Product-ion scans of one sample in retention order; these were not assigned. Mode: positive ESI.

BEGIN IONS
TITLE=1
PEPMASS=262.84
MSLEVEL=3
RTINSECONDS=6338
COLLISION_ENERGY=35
172.734 941
174.825 999
190.803 91
218.953 101
251.029 76
END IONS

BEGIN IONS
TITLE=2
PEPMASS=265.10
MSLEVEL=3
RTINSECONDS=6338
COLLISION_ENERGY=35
249.048 999
END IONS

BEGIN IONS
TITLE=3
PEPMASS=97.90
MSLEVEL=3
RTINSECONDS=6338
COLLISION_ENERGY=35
56.853 999
END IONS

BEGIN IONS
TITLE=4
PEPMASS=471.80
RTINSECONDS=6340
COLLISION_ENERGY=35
366.267 186
381.961 115
410.835 62
411.940 93
413.055 44
413.854 55
426.950 121
428.270 91
428.950 67
430.881 93
431.737 145
448.780 51
449.454 142
451.233 446
453.821 999
457.485 169
458.256 159
459.307 74
461.145 75
463.220 211
466.451 44
467.814 156
END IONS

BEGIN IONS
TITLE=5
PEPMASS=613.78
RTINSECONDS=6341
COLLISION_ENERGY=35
359.114 360
366.293 104
484.697 107
495.811 182
498.699 80
518.846 470
522.833 296
523.702 999
525.011 83
540.004 131
547.389 302
568.855 531
570.754 284
572.288 112
582.570 88
585.046 109
592.441 327
593.133 219
600.139 195
602.359 390
605.023 414
611.786 214
END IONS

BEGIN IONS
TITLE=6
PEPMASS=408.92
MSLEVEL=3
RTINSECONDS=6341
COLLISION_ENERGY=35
318.815 999
390.957 55
END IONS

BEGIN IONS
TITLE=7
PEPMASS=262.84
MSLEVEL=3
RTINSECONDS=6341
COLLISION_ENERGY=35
172.834 947
174.829 999
185.954 30
190.942 227
216.935 32
218.910 359
232.872 61
244.994 124
END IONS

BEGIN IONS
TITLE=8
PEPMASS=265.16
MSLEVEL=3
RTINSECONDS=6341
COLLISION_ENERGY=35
249.037 999
END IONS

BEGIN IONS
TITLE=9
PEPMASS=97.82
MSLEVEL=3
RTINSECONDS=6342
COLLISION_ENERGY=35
56.948 253
70.855 999
END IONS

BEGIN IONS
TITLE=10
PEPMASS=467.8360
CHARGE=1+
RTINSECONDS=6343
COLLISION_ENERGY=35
363.879 135
377.953 30
408.933 999
425.989 36
449.816 50
END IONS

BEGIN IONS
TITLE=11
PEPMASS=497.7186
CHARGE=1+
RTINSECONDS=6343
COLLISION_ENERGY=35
237.257 83
276.112 150
364.016 150
422.798 119
437.078 398
439.660 133
451.775 98
452.661 82
456.905 162
460.257 340
461.349 238
466.396 549
469.979 190
474.234 556
475.141 162
479.795 439
483.526 999
484.197 157
488.829 170
END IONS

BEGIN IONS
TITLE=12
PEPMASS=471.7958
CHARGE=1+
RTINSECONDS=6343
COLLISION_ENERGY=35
218.069 78
365.744 127
391.784 111
394.121 60
413.963 90
417.783 76
423.734 192
425.670 110
426.986 60
428.267 195
431.280 82
435.475 153
443.452 116
448.493 154
450.711 70
451.417 359
453.878 999
457.443 85
458.905 119
460.447 64
462.270 183
466.937 73
END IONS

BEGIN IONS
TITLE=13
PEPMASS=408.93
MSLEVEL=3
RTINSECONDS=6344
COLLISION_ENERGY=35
318.911 999
END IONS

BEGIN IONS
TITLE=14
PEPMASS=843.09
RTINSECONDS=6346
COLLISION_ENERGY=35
700.479 999
713.127 147
713.821 264
748.825 832
766.591 124
801.845 157
806.203 200
END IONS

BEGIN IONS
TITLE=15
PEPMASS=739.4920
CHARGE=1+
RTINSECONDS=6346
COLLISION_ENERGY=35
418.476 30
649.654 361
650.576 30
665.628 999
666.651 112
692.703 67
693.871 65
703.143 279
730.267 74
END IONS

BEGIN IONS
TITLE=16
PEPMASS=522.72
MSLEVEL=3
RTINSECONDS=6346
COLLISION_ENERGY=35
416.645 110
432.757 32
452.935 149
478.869 999
480.002 71
496.772 114
497.469 71
END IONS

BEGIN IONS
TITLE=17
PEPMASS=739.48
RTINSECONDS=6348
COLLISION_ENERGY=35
649.829 327
665.546 999
666.523 242
690.000 42
692.664 32
698.956 109
725.091 165
END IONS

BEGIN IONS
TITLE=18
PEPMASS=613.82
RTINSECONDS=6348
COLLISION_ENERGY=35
468.420 263
523.505 489
540.868 613
541.723 338
552.376 154
563.332 750
585.260 999
END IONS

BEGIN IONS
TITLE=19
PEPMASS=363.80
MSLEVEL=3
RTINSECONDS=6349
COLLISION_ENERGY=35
318.877 692
319.897 999
END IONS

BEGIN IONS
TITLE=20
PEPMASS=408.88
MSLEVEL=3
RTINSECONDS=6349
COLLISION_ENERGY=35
318.837 999
396.116 33
END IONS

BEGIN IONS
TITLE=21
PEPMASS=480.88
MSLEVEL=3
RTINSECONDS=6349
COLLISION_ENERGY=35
176.462 199
290.670 118
313.852 310
318.983 999
390.789 196
424.956 406
END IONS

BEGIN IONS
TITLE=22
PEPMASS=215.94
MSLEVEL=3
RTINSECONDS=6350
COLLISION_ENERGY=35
129.922 64
139.832 52
144.009 34
152.111 214
157.021 79
157.806 113
169.763 334
173.955 92
174.871 74
186.931 211
188.017 332
198.033 999
END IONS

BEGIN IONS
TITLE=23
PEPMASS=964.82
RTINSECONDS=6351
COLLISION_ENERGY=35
475.510 711
784.440 139
949.574 999
END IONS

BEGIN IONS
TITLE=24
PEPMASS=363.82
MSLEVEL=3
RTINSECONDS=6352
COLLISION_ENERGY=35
273.904 41
291.869 77
318.840 999
319.934 955
END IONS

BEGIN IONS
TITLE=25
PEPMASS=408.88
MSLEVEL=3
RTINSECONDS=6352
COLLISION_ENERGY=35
318.848 999
319.771 83
END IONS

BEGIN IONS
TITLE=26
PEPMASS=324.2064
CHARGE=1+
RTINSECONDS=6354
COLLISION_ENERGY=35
268.215 999
288.045 45
306.062 43
312.164 33
END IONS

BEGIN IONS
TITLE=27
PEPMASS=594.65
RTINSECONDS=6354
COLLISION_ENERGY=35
504.725 489
505.710 43
515.661 147
520.731 999
521.620 91
548.571 116
550.374 124
552.789 34
558.257 48
562.979 50
565.237 46
566.473 128
570.483 62
580.457 237
581.101 42
582.866 78
585.702 64
END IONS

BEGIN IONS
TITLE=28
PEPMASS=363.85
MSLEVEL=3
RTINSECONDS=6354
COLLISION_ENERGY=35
291.699 129
318.851 999
319.865 788
337.460 31
END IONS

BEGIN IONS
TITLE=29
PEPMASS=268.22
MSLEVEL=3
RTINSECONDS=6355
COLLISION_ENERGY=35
212.118 999
END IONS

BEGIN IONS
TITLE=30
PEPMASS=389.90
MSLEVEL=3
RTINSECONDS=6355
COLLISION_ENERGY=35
283.795 999
301.588 52
319.788 100
345.886 596
346.707 136
361.833 30
363.685 30
END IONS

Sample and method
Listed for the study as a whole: food metagenome, blank sample
MS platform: LTQ-FT (Thermo Fisher Scientific)
Sample: organism: food metagenome; food: Lactic acid bacteria beverages
Project: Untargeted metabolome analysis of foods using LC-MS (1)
